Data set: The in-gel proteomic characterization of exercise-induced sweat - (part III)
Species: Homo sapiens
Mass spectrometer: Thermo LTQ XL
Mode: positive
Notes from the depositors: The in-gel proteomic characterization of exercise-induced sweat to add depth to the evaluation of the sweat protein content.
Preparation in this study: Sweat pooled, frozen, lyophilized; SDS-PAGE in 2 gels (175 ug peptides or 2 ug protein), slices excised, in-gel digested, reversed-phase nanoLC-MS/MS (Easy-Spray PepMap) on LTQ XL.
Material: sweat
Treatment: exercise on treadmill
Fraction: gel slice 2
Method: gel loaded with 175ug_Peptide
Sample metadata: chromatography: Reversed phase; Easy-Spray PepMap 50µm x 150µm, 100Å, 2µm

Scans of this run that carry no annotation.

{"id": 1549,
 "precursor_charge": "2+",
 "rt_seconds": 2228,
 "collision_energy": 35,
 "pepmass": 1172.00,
 "moz": [580.30, 784.44, 841.48, 1011.64, 1056.71, 1068.56, 1069.51, 1100.34, 1140.63, 1144.69, 1149.98, 1153.82, 1154.63, 1231.73, 1288.52, 1345.65, 1432.76, 1519.81, 1576.74, 1633.86, 1634.84, 1780.80],
 "rel": [25, 36, 78, 27, 29, 81, 32, 38, 23, 20, 21, 100, 92, 20, 26, 47, 33, 22, 34, 42, 29, 21]}

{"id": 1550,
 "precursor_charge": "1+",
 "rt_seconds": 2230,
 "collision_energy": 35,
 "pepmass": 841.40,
 "moz": [502.21, 631.33, 649.38, 704.80, 719.04, 727.18, 789.30, 803.16, 804.87, 805.66, 806.51, 811.06, 818.05, 820.93, 821.94, 822.77, 823.48, 824.48, 825.55, 827.60, 828.68, 831.72],
 "rel": [13, 11, 14, 9, 12, 17, 9, 10, 19, 17, 18, 11, 10, 16, 17, 74, 89, 100, 11, 9, 22, 15]}

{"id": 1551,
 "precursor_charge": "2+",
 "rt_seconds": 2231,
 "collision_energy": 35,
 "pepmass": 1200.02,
 "moz": [721.39, 982.46, 1012.73, 1039.52, 1040.84, 1126.55, 1127.63, 1173.04, 1181.72, 1182.53, 1183.46, 1330.62, 1331.68, 1417.82, 1474.75, 1531.62, 1532.76, 1588.76, 1589.76, 1660.51, 1735.75, 1822.69],
 "rel": [60, 21, 18, 41, 33, 79, 22, 22, 48, 100, 20, 37, 19, 22, 19, 22, 22, 71, 31, 22, 30, 28]}

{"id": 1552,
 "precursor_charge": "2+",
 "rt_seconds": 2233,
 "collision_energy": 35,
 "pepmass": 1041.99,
 "moz": [375.26, 729.45, 857.53, 903.65, 912.55, 942.36, 1003.04, 1006.36, 1020.57, 1021.65, 1023.62, 1024.58, 1025.63, 1149.62, 1250.70, 1364.66, 1595.65, 1691.72, 1708.53, 1709.72, 1823.63, 1824.66],
 "rel": [16, 18, 34, 19, 16, 19, 16, 34, 67, 38, 86, 100, 17, 27, 28, 21, 18, 18, 22, 17, 44, 17]}

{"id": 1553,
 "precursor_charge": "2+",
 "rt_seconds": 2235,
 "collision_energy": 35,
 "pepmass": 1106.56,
 "moz": [779.60, 878.44, 983.22, 991.74, 1017.56, 1041.76, 1061.00, 1070.52, 1075.24, 1087.69, 1088.63, 1089.60, 1091.31, 1092.42, 1195.53, 1220.43, 1310.57, 1333.74, 1423.69, 1432.73, 1547.84, 1548.88],
 "rel": [17, 24, 15, 35, 24, 17, 14, 19, 24, 77, 100, 20, 26, 19, 25, 15, 19, 25, 18, 25, 18, 14]}

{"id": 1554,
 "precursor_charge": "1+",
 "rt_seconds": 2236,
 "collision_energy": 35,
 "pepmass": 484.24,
 "moz": [147.14, 292.10, 309.56, 310.18, 320.00, 389.99, 397.32, 411.84, 431.23, 436.31, 437.68, 439.73, 440.92, 447.65, 448.25, 454.10, 456.07, 459.04, 463.93, 465.16, 466.12, 467.10],
 "rel": [4, 7, 5, 22, 4, 5, 6, 4, 21, 12, 7, 18, 17, 5, 16, 5, 11, 5, 7, 16, 100, 19]}

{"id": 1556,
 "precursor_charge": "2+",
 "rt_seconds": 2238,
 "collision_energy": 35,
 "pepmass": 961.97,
 "moz": [664.34, 774.86, 779.40, 803.28, 839.60, 840.23, 848.64, 878.51, 879.56, 891.24, 896.32, 897.14, 904.94, 905.54, 932.33, 991.51, 992.65, 1045.37, 1046.55, 1120.64, 1121.66, 1420.69],
 "rel": [23, 21, 24, 37, 36, 54, 95, 94, 28, 23, 72, 21, 61, 34, 48, 65, 24, 69, 23, 100, 39, 24]}

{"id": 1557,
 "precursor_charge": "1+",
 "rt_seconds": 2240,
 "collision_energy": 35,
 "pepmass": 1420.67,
 "moz": [779.43, 878.42, 991.49, 1078.73, 1120.49, 1178.56, 1273.70, 1289.43, 1290.59, 1291.56, 1307.61, 1321.57, 1374.45, 1375.57, 1376.71, 1384.63, 1385.32, 1385.94, 1386.79, 1392.63, 1402.64, 1403.65],
 "rel": [10, 12, 7, 6, 15, 7, 7, 7, 8, 14, 28, 18, 7, 12, 8, 6, 7, 15, 5, 35, 76, 100]}

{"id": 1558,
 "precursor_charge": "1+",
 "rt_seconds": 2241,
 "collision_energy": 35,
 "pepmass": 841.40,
 "moz": [502.22, 649.35, 718.99, 767.67, 781.56, 782.80, 794.46, 796.78, 804.98, 806.28, 810.67, 811.48, 818.00, 819.07, 819.97, 821.01, 822.26, 823.29, 824.41, 826.52, 828.55, 831.62],
 "rel": [8, 6, 11, 8, 7, 6, 7, 10, 19, 14, 8, 11, 9, 8, 8, 11, 31, 100, 61, 11, 12, 10]}

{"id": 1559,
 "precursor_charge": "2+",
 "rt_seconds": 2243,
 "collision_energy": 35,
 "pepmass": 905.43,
 "moz": [303.24, 503.29, 768.99, 782.90, 790.79, 839.21, 840.12, 848.30, 869.07, 870.36, 874.03, 878.24, 879.04, 880.96, 882.89, 885.99, 887.29, 888.55, 889.43, 890.70, 891.59, 892.50],
 "rel": [6, 15, 5, 9, 5, 5, 10, 12, 11, 5, 7, 9, 5, 5, 11, 8, 100, 11, 6, 11, 8, 6]}

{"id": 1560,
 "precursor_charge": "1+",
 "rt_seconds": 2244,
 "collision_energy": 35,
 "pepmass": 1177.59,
 "moz": [761.48, 765.35, 779.25, 850.50, 860.43, 878.46, 963.43, 973.57, 991.54, 1046.58, 1048.56, 1064.50, 1078.45, 1102.59, 1132.51, 1141.65, 1142.62, 1145.81, 1149.54, 1158.76, 1159.60, 1160.55],
 "rel": [12, 10, 8, 11, 14, 33, 11, 9, 10, 17, 10, 46, 22, 18, 13, 18, 12, 9, 35, 40, 100, 77]}

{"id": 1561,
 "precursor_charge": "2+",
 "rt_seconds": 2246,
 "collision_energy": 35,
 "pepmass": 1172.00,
 "moz": [580.43, 784.45, 841.45, 1011.48, 1056.64, 1068.57, 1069.78, 1100.36, 1144.92, 1150.29, 1153.50, 1154.13, 1154.80, 1288.63, 1345.65, 1346.70, 1432.92, 1484.61, 1576.76, 1633.82, 1634.86, 1780.85],
 "rel": [36, 32, 84, 35, 45, 76, 32, 34, 22, 35, 73, 100, 74, 23, 37, 22, 22, 21, 35, 62, 39, 37]}

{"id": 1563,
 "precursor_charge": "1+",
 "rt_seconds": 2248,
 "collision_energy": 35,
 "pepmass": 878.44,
 "moz": [551.24, 579.26, 650.42, 651.47, 664.33, 666.27, 692.39, 741.50, 761.42, 762.47, 763.55, 764.85, 765.47, 779.37, 832.52, 833.55, 842.09, 843.32, 850.43, 859.35, 860.41, 861.41],
 "rel": [12, 6, 6, 6, 10, 6, 10, 6, 12, 7, 8, 8, 42, 13, 9, 16, 8, 19, 56, 17, 100, 86]}

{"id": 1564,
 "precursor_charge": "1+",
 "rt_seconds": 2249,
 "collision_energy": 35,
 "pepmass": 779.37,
 "moz": [437.17, 480.27, 533.50, 534.31, 551.26, 591.17, 636.27, 646.35, 647.38, 648.27, 664.42, 665.53, 666.40, 733.21, 734.35, 735.37, 743.29, 744.36, 751.39, 760.65, 761.54, 762.39],
 "rel": [12, 22, 8, 12, 39, 7, 7, 8, 13, 9, 47, 11, 37, 10, 25, 8, 17, 19, 38, 41, 100, 84]}

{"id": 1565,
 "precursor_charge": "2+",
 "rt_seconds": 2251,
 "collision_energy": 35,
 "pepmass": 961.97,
 "moz": [664.33, 774.98, 803.33, 831.50, 839.39, 840.15, 848.67, 878.45, 879.55, 896.33, 904.95, 905.56, 931.77, 932.60, 943.86, 944.57, 991.50, 1045.41, 1046.57, 1120.56, 1121.60, 1291.58],
 "rel": [21, 28, 21, 22, 29, 65, 89, 100, 34, 65, 37, 25, 27, 36, 32, 35, 60, 67, 23, 93, 30, 26]}

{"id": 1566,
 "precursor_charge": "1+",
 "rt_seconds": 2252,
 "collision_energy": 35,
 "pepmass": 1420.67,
 "moz": [878.50, 991.63, 1007.66, 1120.67, 1121.61, 1178.13, 1289.59, 1290.72, 1291.73, 1307.19, 1307.95, 1321.62, 1375.48, 1376.59, 1384.48, 1385.60, 1386.57, 1391.88, 1392.69, 1401.60, 1402.67, 1403.67],
 "rel": [10, 6, 6, 14, 7, 8, 7, 7, 14, 19, 11, 18, 35, 14, 16, 17, 6, 14, 29, 19, 94, 100]}

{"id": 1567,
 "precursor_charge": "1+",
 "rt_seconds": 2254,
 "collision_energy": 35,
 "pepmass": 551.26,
 "moz": [252.16, 347.19, 363.14, 381.28, 429.07, 430.04, 437.37, 438.21, 452.09, 457.08, 480.17, 505.59, 506.30, 507.19, 515.18, 516.28, 522.42, 523.26, 524.04, 531.00, 533.01, 534.24],
 "rel": [14, 7, 5, 6, 9, 4, 11, 8, 12, 4, 4, 5, 12, 13, 12, 17, 4, 26, 4, 9, 100, 97]}

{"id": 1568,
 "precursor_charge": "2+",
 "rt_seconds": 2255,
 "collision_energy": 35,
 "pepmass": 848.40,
 "moz": [726.06, 727.03, 734.84, 755.12, 775.23, 791.87, 804.00, 811.95, 813.01, 817.10, 818.08, 825.77, 826.67, 827.71, 828.85, 830.00, 830.85, 831.59, 832.48, 833.28, 834.38, 835.15],
 "rel": [14, 10, 11, 10, 11, 14, 11, 16, 15, 12, 10, 13, 13, 12, 10, 46, 100, 40, 10, 9, 14, 10]}

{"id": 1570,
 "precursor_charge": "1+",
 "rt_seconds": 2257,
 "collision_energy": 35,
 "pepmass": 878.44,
 "moz": [551.24, 579.25, 650.29, 664.44, 666.10, 692.45, 741.68, 747.35, 749.41, 755.80, 761.48, 763.55, 765.52, 779.39, 832.34, 833.44, 842.47, 843.48, 850.39, 859.48, 860.36, 861.36],
 "rel": [11, 7, 7, 9, 7, 8, 7, 8, 7, 8, 14, 14, 50, 12, 11, 22, 9, 17, 56, 31, 94, 100]}

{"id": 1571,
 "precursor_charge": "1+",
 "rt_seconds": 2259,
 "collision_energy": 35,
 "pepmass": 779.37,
 "moz": [437.37, 480.29, 534.25, 551.28, 642.75, 646.32, 647.38, 648.37, 649.33, 659.15, 664.43, 665.72, 666.49, 733.56, 734.48, 735.35, 743.22, 744.35, 751.40, 760.71, 761.51, 762.45],
 "rel": [11, 25, 14, 29, 11, 7, 14, 8, 9, 8, 41, 11, 32, 7, 18, 9, 16, 25, 37, 36, 99, 100]}

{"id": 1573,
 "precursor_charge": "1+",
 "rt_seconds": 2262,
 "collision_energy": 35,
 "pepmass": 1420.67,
 "moz": [878.53, 1093.47, 1120.59, 1121.66, 1273.55, 1289.54, 1291.61, 1303.83, 1307.17, 1307.78, 1321.61, 1330.68, 1374.84, 1375.70, 1376.76, 1384.65, 1385.67, 1386.78, 1392.67, 1401.81, 1402.78, 1403.81],
 "rel": [13, 7, 12, 6, 6, 7, 12, 7, 12, 26, 17, 6, 9, 12, 14, 11, 24, 9, 31, 25, 94, 100]}

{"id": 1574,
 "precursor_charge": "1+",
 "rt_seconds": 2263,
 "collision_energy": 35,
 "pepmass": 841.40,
 "moz": [376.08, 447.33, 465.25, 614.26, 718.85, 727.17, 746.92, 788.12, 794.75, 795.69, 796.60, 804.77, 805.54, 806.40, 807.39, 818.26, 820.93, 821.90, 823.29, 824.52, 826.51, 828.48],
 "rel": [5, 4, 7, 4, 7, 7, 4, 4, 4, 4, 5, 12, 6, 10, 4, 4, 7, 6, 100, 42, 4, 4]}

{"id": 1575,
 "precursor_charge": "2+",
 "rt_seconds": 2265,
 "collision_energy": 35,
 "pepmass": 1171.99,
 "moz": [580.32, 784.48, 841.40, 842.52, 1011.56, 1068.62, 1069.59, 1100.15, 1132.19, 1140.78, 1141.54, 1145.27, 1149.84, 1153.84, 1154.68, 1155.71, 1257.38, 1345.78, 1432.69, 1519.51, 1633.77, 1634.84],
 "rel": [20, 12, 44, 12, 19, 38, 14, 29, 15, 27, 16, 20, 20, 100, 92, 14, 14, 27, 14, 15, 29, 20]}

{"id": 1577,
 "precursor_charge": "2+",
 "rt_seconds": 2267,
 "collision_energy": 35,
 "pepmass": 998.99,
 "moz": [397.29, 484.25, 597.42, 669.25, 725.42, 854.40, 878.14, 967.68, 972.27, 981.00, 981.81, 1081.60, 1125.55, 1143.58, 1195.59, 1310.64, 1311.64, 1423.67, 1424.69, 1495.69, 1496.76, 1513.62],
 "rel": [16, 76, 23, 18, 28, 60, 20, 19, 18, 41, 43, 24, 23, 19, 38, 100, 30, 64, 21, 43, 39, 54]}

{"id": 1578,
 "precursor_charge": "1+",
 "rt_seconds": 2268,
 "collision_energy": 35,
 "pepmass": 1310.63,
 "moz": [484.36, 597.35, 680.33, 689.30, 697.28, 708.36, 725.28, 793.36, 810.40, 827.43, 854.41, 897.49, 967.62, 1129.54, 1146.52, 1178.59, 1195.64, 1274.65, 1275.60, 1291.80, 1292.79, 1293.66],
 "rel": [16, 16, 10, 15, 12, 14, 22, 11, 20, 13, 20, 11, 12, 13, 15, 18, 96, 22, 14, 28, 100, 94]}

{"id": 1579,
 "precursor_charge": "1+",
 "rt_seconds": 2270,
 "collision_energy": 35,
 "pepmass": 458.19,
 "moz": [211.96, 229.06, 230.05, 232.93, 327.27, 337.11, 342.35, 343.18, 345.07, 355.06, 373.16, 412.20, 413.16, 414.07, 415.04, 422.21, 423.14, 429.48, 430.19, 439.38, 440.19, 441.18],
 "rel": [11, 21, 23, 19, 16, 15, 12, 18, 71, 12, 13, 10, 18, 19, 84, 20, 35, 15, 47, 32, 100, 60]}

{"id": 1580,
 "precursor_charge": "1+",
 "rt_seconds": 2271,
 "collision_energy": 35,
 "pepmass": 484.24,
 "moz": [147.17, 292.09, 304.14, 310.19, 320.03, 397.18, 413.28, 431.10, 436.25, 438.17, 440.05, 440.93, 448.14, 449.23, 454.24, 455.32, 456.14, 463.93, 465.44, 466.25, 467.21, 474.93],
 "rel": [6, 12, 4, 42, 13, 8, 4, 48, 27, 4, 11, 7, 28, 8, 6, 4, 5, 4, 31, 100, 13, 5]}

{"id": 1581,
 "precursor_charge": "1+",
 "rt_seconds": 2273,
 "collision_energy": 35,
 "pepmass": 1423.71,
 "moz": [725.41, 810.42, 854.40, 906.41, 922.62, 923.53, 940.58, 992.34, 1009.37, 1177.91, 1178.76, 1195.64, 1241.56, 1259.64, 1293.65, 1378.81, 1379.75, 1387.53, 1388.18, 1404.66, 1405.72, 1406.77],
 "rel": [14, 13, 14, 8, 8, 19, 9, 8, 8, 9, 17, 71, 9, 9, 9, 23, 11, 26, 8, 40, 100, 63]}

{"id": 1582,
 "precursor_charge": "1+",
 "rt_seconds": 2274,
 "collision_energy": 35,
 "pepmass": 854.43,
 "moz": [353.09, 397.23, 484.31, 597.41, 707.71, 708.57, 725.41, 731.75, 740.03, 810.17, 817.90, 818.69, 819.60, 824.48, 831.78, 832.48, 834.08, 835.51, 836.44, 837.42, 838.89, 844.32],
 "rel": [5, 5, 9, 12, 4, 4, 5, 5, 6, 4, 13, 6, 5, 4, 5, 4, 5, 25, 100, 10, 4, 5]}

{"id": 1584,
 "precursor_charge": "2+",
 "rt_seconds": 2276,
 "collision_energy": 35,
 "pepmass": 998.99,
 "moz": [397.17, 484.24, 597.31, 725.42, 854.43, 967.58, 972.46, 980.89, 981.56, 982.23, 1081.54, 1125.65, 1195.66, 1310.59, 1311.67, 1400.61, 1423.69, 1424.69, 1495.62, 1496.62, 1513.59, 1514.61],
 "rel": [21, 80, 25, 24, 56, 28, 19, 56, 44, 19, 32, 19, 34, 100, 45, 18, 70, 28, 50, 38, 63, 20]}

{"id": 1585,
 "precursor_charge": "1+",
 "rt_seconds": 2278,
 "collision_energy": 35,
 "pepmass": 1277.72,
 "moz": [510.41, 542.37, 606.38, 623.39, 637.41, 655.31, 726.37, 821.43, 847.52, 865.49, 922.40, 963.53, 972.38, 980.59, 1233.75, 1242.76, 1258.63, 1259.77, 1260.86],
 "rel": [3, 3, 2, 26, 3, 5, 2, 4, 5, 100, 2, 3, 2, 6, 15, 5, 4, 33, 4]}

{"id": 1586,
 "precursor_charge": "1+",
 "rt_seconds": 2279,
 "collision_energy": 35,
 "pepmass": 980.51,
 "moz": [422.26, 475.52, 493.24, 510.23, 542.26, 623.46, 625.24, 788.42, 821.36, 847.53, 865.49, 901.68, 918.33, 919.43, 936.55, 944.28, 945.70, 949.13, 961.65, 962.56, 963.60],
 "rel": [2, 2, 3, 2, 2, 36, 2, 2, 4, 4, 100, 3, 2, 4, 13, 3, 3, 2, 11, 26, 38]}

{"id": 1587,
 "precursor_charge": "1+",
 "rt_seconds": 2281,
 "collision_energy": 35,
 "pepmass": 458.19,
 "moz": [229.07, 230.12, 233.03, 327.10, 329.24, 337.03, 343.22, 345.14, 355.08, 356.00, 386.12, 412.26, 413.17, 414.06, 415.00, 422.09, 423.21, 429.26, 430.18, 439.25, 440.15, 441.11],
 "rel": [18, 16, 18, 14, 8, 11, 14, 63, 12, 7, 8, 9, 19, 19, 78, 14, 24, 11, 46, 29, 100, 45]}

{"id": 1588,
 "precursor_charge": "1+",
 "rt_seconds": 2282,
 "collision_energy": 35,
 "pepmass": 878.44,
 "moz": [551.30, 650.49, 664.31, 749.28, 755.92, 761.45, 763.72, 764.70, 765.54, 779.41, 832.81, 833.57, 842.10, 843.31, 846.92, 847.87, 850.47, 857.99, 860.14, 861.39, 862.81, 865.31],
 "rel": [7, 6, 8, 8, 9, 10, 11, 7, 37, 10, 9, 12, 17, 15, 6, 9, 40, 10, 100, 77, 7, 7]}

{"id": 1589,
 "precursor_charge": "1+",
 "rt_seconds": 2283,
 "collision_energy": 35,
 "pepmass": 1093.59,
 "moz": [623.42, 628.32, 821.52, 847.61, 865.51, 962.64, 963.67, 971.14, 980.23, 991.48, 992.50, 1028.08, 1047.39, 1049.19, 1049.85, 1061.48, 1064.81, 1065.56, 1070.89, 1074.65, 1075.62, 1076.53],
 "rel": [17, 3, 3, 5, 100, 3, 3, 3, 3, 7, 3, 3, 4, 4, 5, 3, 4, 3, 4, 19, 29, 7]}

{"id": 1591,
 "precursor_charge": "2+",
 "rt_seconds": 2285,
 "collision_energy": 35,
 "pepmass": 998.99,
 "moz": [397.24, 484.27, 597.40, 725.36, 854.44, 967.59, 972.49, 980.40, 981.03, 981.73, 1081.63, 1125.54, 1126.61, 1195.58, 1310.61, 1311.65, 1423.69, 1424.75, 1495.69, 1496.63, 1513.58, 1514.54],
 "rel": [21, 98, 38, 32, 73, 32, 33, 21, 23, 99, 29, 26, 27, 35, 100, 51, 64, 37, 38, 52, 50, 37]}

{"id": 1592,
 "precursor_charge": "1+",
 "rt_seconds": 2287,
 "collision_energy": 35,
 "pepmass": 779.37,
 "moz": [437.26, 480.29, 534.28, 551.21, 642.80, 647.39, 648.53, 656.98, 658.04, 664.45, 666.45, 733.41, 734.53, 735.74, 742.33, 743.21, 744.30, 751.47, 758.78, 760.58, 761.45, 762.47],
 "rel": [11, 22, 14, 31, 10, 12, 9, 14, 9, 39, 32, 9, 24, 12, 10, 24, 21, 41, 15, 59, 96, 100]}

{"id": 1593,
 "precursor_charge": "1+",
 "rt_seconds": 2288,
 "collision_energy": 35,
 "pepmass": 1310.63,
 "moz": [484.34, 597.33, 672.28, 689.51, 696.53, 708.35, 725.35, 809.48, 810.35, 827.36, 854.44, 1195.67, 1246.60, 1249.84, 1266.29, 1273.77, 1274.68, 1275.66, 1285.88, 1291.72, 1292.61, 1293.57],
 "rel": [22, 17, 12, 16, 15, 13, 23, 16, 18, 23, 23, 100, 12, 14, 14, 31, 22, 15, 14, 57, 91, 90]}

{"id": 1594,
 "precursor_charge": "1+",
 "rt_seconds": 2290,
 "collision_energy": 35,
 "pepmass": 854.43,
 "moz": [397.22, 484.40, 597.35, 697.55, 708.44, 725.46, 731.95, 759.96, 807.95, 809.95, 817.68, 818.48, 824.38, 832.64, 833.80, 835.88, 836.58, 837.39, 838.29, 841.46, 843.70, 844.65],
 "rel": [7, 10, 10, 7, 8, 6, 6, 8, 8, 7, 10, 12, 7, 8, 12, 72, 100, 10, 6, 6, 6, 7]}

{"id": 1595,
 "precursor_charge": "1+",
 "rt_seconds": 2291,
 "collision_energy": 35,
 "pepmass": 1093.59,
 "moz": [623.39, 847.45, 865.52, 962.57, 970.69, 979.38, 991.41, 992.58, 1028.62, 1046.62, 1048.38, 1049.52, 1053.14, 1056.38, 1057.36, 1061.73, 1064.47, 1070.62, 1073.63, 1074.64, 1075.56, 1076.68],
 "rel": [17, 4, 100, 4, 9, 4, 13, 5, 5, 6, 7, 11, 4, 4, 11, 4, 4, 4, 4, 19, 45, 11]}

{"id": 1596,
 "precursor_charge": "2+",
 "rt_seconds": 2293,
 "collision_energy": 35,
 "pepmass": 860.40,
 "moz": [570.31, 708.45, 723.99, 745.93, 766.03, 772.36, 780.12, 812.02, 816.22, 819.51, 823.85, 825.03, 828.67, 829.63, 839.39, 840.28, 841.53, 842.36, 843.48, 948.54, 1150.68, 1265.63],
 "rel": [4, 4, 4, 4, 3, 5, 4, 7, 4, 5, 8, 3, 100, 5, 3, 5, 14, 20, 3, 4, 6, 3]}

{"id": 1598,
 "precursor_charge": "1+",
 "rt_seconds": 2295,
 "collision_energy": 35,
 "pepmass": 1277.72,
 "moz": [510.46, 542.11, 623.47, 821.22, 847.55, 865.60, 922.34, 1014.73, 1103.70, 1127.76, 1227.82, 1233.64, 1234.71, 1235.59, 1240.72, 1241.56, 1246.64, 1249.29, 1253.23, 1258.86, 1259.77, 1260.83],
 "rel": [6, 6, 18, 6, 5, 100, 5, 6, 6, 5, 10, 17, 6, 5, 7, 11, 6, 5, 5, 21, 51, 21]}

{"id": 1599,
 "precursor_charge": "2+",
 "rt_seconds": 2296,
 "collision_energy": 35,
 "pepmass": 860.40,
 "moz": [397.22, 570.23, 708.26, 737.87, 745.72, 772.25, 812.12, 813.93, 817.24, 819.65, 823.66, 825.10, 828.36, 829.06, 833.07, 839.54, 841.02, 841.74, 842.68, 844.72, 948.53, 1150.54],
 "rel": [5, 6, 7, 11, 9, 10, 7, 5, 6, 10, 7, 6, 100, 58, 6, 7, 6, 40, 34, 5, 7, 5]}

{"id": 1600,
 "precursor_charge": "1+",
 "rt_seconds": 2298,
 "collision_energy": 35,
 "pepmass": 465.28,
 "moz": [239.09, 319.12, 343.11, 352.12, 362.23, 371.08, 380.15, 392.47, 393.28, 403.13, 419.32, 420.43, 421.19, 422.04, 429.18, 437.29, 445.11, 446.55, 447.15, 448.08, 456.03, 464.99],
 "rel": [8, 4, 4, 15, 9, 4, 17, 4, 5, 3, 14, 13, 19, 7, 5, 50, 9, 26, 100, 12, 4, 7]}

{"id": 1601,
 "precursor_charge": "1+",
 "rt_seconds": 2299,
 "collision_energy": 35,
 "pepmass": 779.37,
 "moz": [437.24, 480.25, 534.33, 551.30, 636.43, 647.39, 657.03, 657.96, 664.57, 666.35, 684.90, 733.59, 734.51, 735.32, 741.00, 743.19, 744.39, 751.61, 759.01, 760.58, 761.40, 762.43],
 "rel": [10, 27, 12, 19, 9, 13, 14, 12, 37, 30, 14, 11, 15, 8, 8, 25, 22, 28, 14, 52, 100, 77]}

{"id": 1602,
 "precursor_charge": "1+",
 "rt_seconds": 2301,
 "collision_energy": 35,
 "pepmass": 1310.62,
 "moz": [484.33, 696.97, 810.39, 827.37, 967.59, 1080.87, 1094.86, 1129.39, 1146.18, 1177.57, 1178.64, 1195.53, 1249.90, 1274.09, 1274.75, 1275.73, 1277.85, 1280.65, 1282.80, 1291.52, 1292.57, 1293.51],
 "rel": [14, 19, 32, 12, 19, 12, 12, 19, 12, 11, 14, 68, 11, 11, 19, 20, 16, 15, 15, 60, 100, 71]}

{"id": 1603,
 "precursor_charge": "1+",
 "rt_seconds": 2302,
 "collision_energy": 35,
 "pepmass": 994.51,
 "moz": [530.32, 857.80, 862.91, 879.68, 880.45, 881.49, 932.48, 947.79, 949.37, 950.49, 957.80, 958.62, 959.55, 963.02, 966.48, 971.92, 973.88, 974.92, 975.67, 976.51, 977.57, 984.99],
 "rel": [15, 12, 9, 15, 8, 14, 9, 7, 12, 28, 17, 22, 10, 8, 37, 11, 7, 10, 53, 100, 70, 7]}

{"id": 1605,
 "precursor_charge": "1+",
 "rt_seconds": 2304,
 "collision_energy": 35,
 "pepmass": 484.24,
 "moz": [147.08, 292.10, 310.23, 320.15, 369.04, 389.95, 397.15, 413.28, 431.15, 436.28, 438.16, 439.14, 440.15, 441.08, 443.08, 448.15, 449.20, 456.12, 464.22, 465.37, 466.24, 467.28],
 "rel": [6, 11, 31, 7, 5, 5, 5, 5, 35, 21, 4, 5, 15, 13, 6, 19, 7, 9, 7, 27, 100, 13]}

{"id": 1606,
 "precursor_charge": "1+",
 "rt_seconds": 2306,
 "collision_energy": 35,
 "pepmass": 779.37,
 "moz": [480.24, 534.34, 551.20, 647.49, 657.25, 658.13, 664.26, 664.98, 666.21, 684.94, 707.32, 734.46, 735.56, 743.12, 744.31, 749.19, 751.46, 758.77, 760.12, 760.80, 761.43, 762.33],
 "rel": [23, 12, 29, 15, 21, 15, 41, 18, 45, 17, 15, 27, 16, 23, 24, 12, 37, 20, 18, 77, 90, 100]}

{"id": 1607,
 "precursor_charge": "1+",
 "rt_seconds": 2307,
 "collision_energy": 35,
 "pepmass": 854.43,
 "moz": [397.33, 484.40, 597.43, 708.35, 725.56, 731.93, 740.24, 761.06, 807.75, 809.24, 810.30, 817.55, 818.34, 819.26, 823.56, 833.83, 835.05, 835.87, 836.55, 837.63, 838.60, 839.42],
 "rel": [7, 9, 10, 4, 5, 7, 6, 4, 6, 5, 5, 5, 12, 7, 5, 6, 10, 41, 100, 8, 5, 5]}

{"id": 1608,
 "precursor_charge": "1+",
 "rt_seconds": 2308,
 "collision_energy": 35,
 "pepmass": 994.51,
 "moz": [530.20, 863.32, 871.94, 879.77, 880.51, 881.54, 929.63, 933.51, 947.59, 948.39, 949.55, 950.41, 958.13, 958.83, 959.66, 962.75, 963.71, 966.48, 972.35, 975.59, 976.50, 977.56],
 "rel": [8, 8, 8, 16, 10, 13, 6, 8, 6, 11, 9, 18, 26, 11, 10, 10, 11, 44, 8, 53, 100, 65]}

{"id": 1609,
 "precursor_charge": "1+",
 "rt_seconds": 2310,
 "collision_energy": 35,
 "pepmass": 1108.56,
 "moz": [644.31, 763.34, 882.47, 937.52, 1055.94, 1057.25, 1059.21, 1063.05, 1063.79, 1072.17, 1073.35, 1076.97, 1077.65, 1079.84, 1081.78, 1084.96, 1086.18, 1089.67, 1090.52, 1091.49, 1099.24, 1100.22],
 "rel": [29, 12, 19, 15, 10, 10, 27, 13, 13, 25, 15, 15, 18, 13, 12, 15, 41, 70, 100, 86, 12, 12]}

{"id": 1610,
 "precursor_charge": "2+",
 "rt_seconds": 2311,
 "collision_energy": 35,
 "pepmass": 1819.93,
 "moz": [971.89, 1110.86, 1157.71, 1167.02, 1202.29, 1396.64, 1444.27, 1546.53, 1674.83, 1734.86, 1753.32, 1767.16, 1770.34, 1775.77, 1778.08, 1898.02, 1925.81, 1930.42, 1938.07, 1953.70, 1958.33, 1963.08],
 "rel": [36, 53, 37, 63, 48, 66, 44, 60, 37, 41, 48, 71, 80, 73, 95, 77, 89, 50, 100, 41, 79, 50]}

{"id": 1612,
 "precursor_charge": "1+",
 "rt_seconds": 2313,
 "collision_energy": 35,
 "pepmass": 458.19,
 "moz": [229.11, 230.00, 232.90, 327.11, 329.29, 336.99, 343.18, 344.39, 345.10, 354.92, 386.09, 412.34, 413.32, 414.19, 415.09, 422.14, 423.21, 429.33, 430.22, 439.24, 440.12, 441.06],
 "rel": [13, 12, 17, 12, 6, 12, 7, 12, 52, 16, 11, 11, 19, 20, 78, 12, 19, 8, 42, 23, 100, 55]}

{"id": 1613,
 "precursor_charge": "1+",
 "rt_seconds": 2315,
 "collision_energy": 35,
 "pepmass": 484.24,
 "moz": [147.14, 292.13, 310.20, 319.96, 397.23, 430.62, 431.27, 436.20, 438.18, 439.28, 440.03, 440.96, 442.89, 448.20, 449.17, 454.08, 455.23, 456.25, 464.11, 465.47, 466.21, 467.19],
 "rel": [5, 9, 38, 9, 7, 7, 27, 23, 5, 5, 11, 13, 5, 20, 8, 5, 5, 8, 6, 42, 100, 21]}

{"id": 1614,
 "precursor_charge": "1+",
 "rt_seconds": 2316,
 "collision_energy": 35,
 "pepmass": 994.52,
 "moz": [530.35, 767.96, 857.67, 863.51, 864.55, 871.64, 880.24, 881.44, 900.87, 919.59, 949.50, 950.59, 957.79, 958.53, 959.56, 965.67, 966.50, 967.35, 974.68, 975.78, 976.63, 977.55],
 "rel": [8, 6, 8, 6, 6, 9, 11, 9, 9, 7, 11, 16, 15, 16, 18, 5, 30, 7, 6, 49, 100, 46]}

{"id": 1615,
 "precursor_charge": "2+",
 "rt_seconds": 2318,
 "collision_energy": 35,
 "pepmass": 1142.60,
 "moz": [816.65, 846.35, 890.80, 910.16, 947.82, 969.75, 1005.81, 1019.68, 1020.49, 1029.08, 1078.06, 1097.00, 1098.16, 1109.90, 1110.93, 1115.04, 1123.77, 1124.59, 1125.39, 1437.57, 1818.85, 1819.92],
 "rel": [24, 28, 27, 28, 31, 29, 22, 27, 26, 26, 36, 22, 33, 48, 41, 26, 100, 75, 27, 34, 73, 81]}

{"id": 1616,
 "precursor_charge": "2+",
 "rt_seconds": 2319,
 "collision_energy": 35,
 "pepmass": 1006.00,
 "moz": [484.39, 778.59, 868.96, 877.54, 878.67, 883.49, 891.22, 932.95, 961.56, 964.63, 969.05, 969.90, 975.01, 975.92, 983.41, 985.78, 987.17, 987.92, 988.55, 989.44, 1310.56, 1509.58],
 "rel": [22, 15, 14, 78, 18, 37, 16, 16, 26, 14, 15, 22, 26, 22, 14, 20, 100, 74, 39, 14, 31, 28]}

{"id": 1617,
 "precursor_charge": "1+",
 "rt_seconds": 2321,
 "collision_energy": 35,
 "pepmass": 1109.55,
 "moz": [465.30, 644.30, 645.39, 781.57, 823.43, 882.28, 937.53, 938.55, 994.60, 995.71, 1064.42, 1065.52, 1072.31, 1073.50, 1074.60, 1077.45, 1080.68, 1081.56, 1082.63, 1090.70, 1091.60, 1092.63],
 "rel": [9, 24, 19, 7, 8, 14, 13, 10, 10, 10, 8, 15, 8, 18, 8, 12, 7, 14, 9, 51, 100, 38]}

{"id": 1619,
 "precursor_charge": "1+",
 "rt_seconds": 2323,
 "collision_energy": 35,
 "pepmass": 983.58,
 "moz": [342.24, 359.27, 369.13, 397.01, 468.28, 488.41, 496.13, 587.47, 607.20, 621.28, 625.16, 700.50, 720.16, 737.64, 738.30, 771.46, 837.27, 939.68, 947.60, 964.59, 965.39, 966.49],
 "rel": [9, 6, 6, 42, 16, 13, 82, 5, 6, 3, 100, 3, 5, 6, 39, 4, 8, 3, 3, 7, 27, 3]}

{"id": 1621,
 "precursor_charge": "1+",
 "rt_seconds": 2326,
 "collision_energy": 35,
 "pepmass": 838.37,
 "moz": [376.29, 715.89, 723.86, 774.43, 793.73, 801.87, 816.24, 819.12, 819.72, 820.47, 821.41],
 "rel": [3, 2, 2, 100, 2, 3, 3, 3, 15, 12, 4]}

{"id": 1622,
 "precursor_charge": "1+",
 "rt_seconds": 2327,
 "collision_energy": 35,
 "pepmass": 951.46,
 "moz": [376.30, 836.90, 870.65, 887.56, 907.72, 920.77, 930.97, 931.97, 932.97, 933.70, 934.50, 936.78],
 "rel": [3, 3, 2, 100, 2, 2, 3, 2, 13, 11, 3, 3]}

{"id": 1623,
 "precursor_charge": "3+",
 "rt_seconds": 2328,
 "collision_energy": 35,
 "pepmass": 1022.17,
 "moz": [725.49, 838.37, 948.62, 949.86, 951.38, 957.36, 958.13, 982.17, 986.82, 990.73, 994.78, 995.69, 999.44, 1001.26, 1003.91, 1004.64, 1005.57, 1057.57, 1058.20, 1105.36, 1114.15, 1170.82],
 "rel": [34, 30, 30, 14, 30, 12, 19, 17, 13, 13, 15, 13, 17, 11, 100, 56, 17, 32, 12, 11, 40, 31]}
